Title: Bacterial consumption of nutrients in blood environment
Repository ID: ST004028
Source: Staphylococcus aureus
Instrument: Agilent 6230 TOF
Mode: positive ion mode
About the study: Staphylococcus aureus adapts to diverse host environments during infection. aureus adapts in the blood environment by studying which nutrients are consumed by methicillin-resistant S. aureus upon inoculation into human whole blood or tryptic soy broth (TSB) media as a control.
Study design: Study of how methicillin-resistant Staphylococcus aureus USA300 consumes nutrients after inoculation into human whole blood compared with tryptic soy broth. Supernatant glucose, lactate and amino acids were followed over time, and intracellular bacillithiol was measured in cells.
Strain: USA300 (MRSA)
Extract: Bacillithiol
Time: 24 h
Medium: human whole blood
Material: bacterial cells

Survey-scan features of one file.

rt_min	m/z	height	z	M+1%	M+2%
9.55	357.248	8.0e3	-	-	-
9.57	365.172	9.7e3	-	-	-
9.57	256.178	8.0e3	-	-	-
9.59	553.369	3.1e4	1	37	21
9.59	194.116	2.1e4	-	-	-
9.59	112.891	1.7e4	-	-	-
9.59	69.041	1.5e4	-	-	-
9.59	90.087	1.2e4	-	-	-
9.59	365.162	8.6e3	-	-	-
9.60	87.058	1.6e4	-	-	-
9.60	358.987	8.5e3	-	-	-
9.60	231.111	7.9e3	-	-	-
9.62	399.277	2.4e4	1	24	-
9.62	459.309	2.3e4	-	-	-
9.62	447.140	1.6e4	1	25	31
9.62	168.098	1.1e4	-	-	-
9.62	767.158	1.1e4	-	-	-
9.62	269.101	1.0e4	-	-	-
9.62	497.257	9.6e3	1	38	-
9.62	321.134	9.5e3	-	-	-
9.62	576.494	7.8e3	-	-	-
9.64	553.375	3.1e4	1	37	21
9.64	178.131	2.9e4	-	-	-
9.64	399.290	2.2e4	-	-	-
9.64	447.149	1.6e4	-	-	-
9.64	168.109	1.2e4	-	-	-
9.65	189.060	3.9e4	-	-	-
9.65	113.004	1.2e4	-	-	-
9.65	405.119	1.1e4	-	-	-
9.65	497.263	9.7e3	1	41	-
9.65	769.156	9.7e3	-	-	-
9.65	311.136	8.6e3	-	-	-
9.67	178.121	3.1e4	-	-	-
9.67	127.011	1.6e4	-	-	-
9.67	823.221	1.2e4	-	-	-
9.69	554.381	1.3e4	-	-	-
9.70	140.027	4.1e4	-	-	-
9.70	342.861	1.6e4	-	-	-
9.70	422.303	1.5e4	1	30	-
9.70	158.150	9.1e3	-	-	-
9.70	438.379	8.7e3	-	-	-
9.72	140.035	4.1e4	-	-	-
9.72	127.020	1.5e4	-	-	-
9.72	114.897	8.4e3	-	-	-
9.75	400.125	3.5e4	-	-	-
9.75	150.124	1.7e4	-	-	-
9.75	426.822	1.4e4	-	-	-
9.75	269.105	1.3e4	-	-	-
9.75	137.068	8.8e3	-	-	-
9.75	114.888	8.0e3	-	-	-
9.77	123.018	3.1e4	-	-	-
9.77	133.139	1.1e4	-	-	-
9.79	482.311	1.2e4	-	-	-
9.80	164.989	3.9e4	-	-	-
9.80	139.031	3.5e4	-	-	-
9.80	152.065	1.5e4	-	-	-
9.80	482.304	1.2e4	-	-	-
9.80	146.977	1.0e4	-	-	-
9.80	61.037	9.0e3	-	-	-
9.82	112.899	1.8e4	-	-	-
9.82	251.144	1.0e4	-	-	-
9.82	430.259	8.7e3	-	-	-
9.84	88.072	5.2e4	-	-	-
9.84	77.075	2.9e4	-	-	-
9.84	131.999	2.9e4	-	-	-
9.84	383.147	2.5e4	1	21	-
9.84	144.978	2.3e4	-	-	-
9.84	401.123	1.7e4	-	-	-
9.84	190.045	1.6e4	-	-	-
9.84	129.098	1.2e4	-	-	-
9.84	149.014	1.1e4	-	-	-
9.90	409.196	8.2e3	-	-	-
9.92	111.053	8.3e3	-	-	-
9.97	445.296	8.9e3	-	-	-
10.02	186.219	2.3e4	-	-	-
10.02	150.124	1.6e4	-	-	-
10.02	69.041	1.2e4	-	-	-
10.02	426.822	1.1e4	-	-	-
10.02	158.150	8.5e3	-	-	-
10.03	173.082	1.1e4	-	-	-
10.05	84.915	1.5e4	-	-	-
10.05	410.857	9.0e3	-	-	-
10.07	162.076	3.6e4	-	-	-
10.07	140.027	3.5e4	-	-	-
10.07	171.183	3.4e4	1	15	-
10.07	294.206	2.5e4	-	-	-
10.07	484.255	2.1e4	-	-	-
10.07	179.093	1.7e4	-	-	-
10.07	78.087	1.5e4	-	-	-
10.07	516.244	1.5e4	-	-	-
10.07	489.210	1.5e4	-	-	-
10.07	394.352	1.5e4	1	25	-
10.07	338.341	1.4e4	1	27	-
10.07	103.126	1.3e4	-	-	-
10.07	262.179	1.2e4	-	-	-
10.07	438.378	9.3e3	-	-	-
10.07	350.325	8.5e3	-	-	-
10.07	448.255	8.5e3	-	-	-
10.07	494.810	8.2e3	-	-	-
10.08	152.122	2.6e4	-	-	-
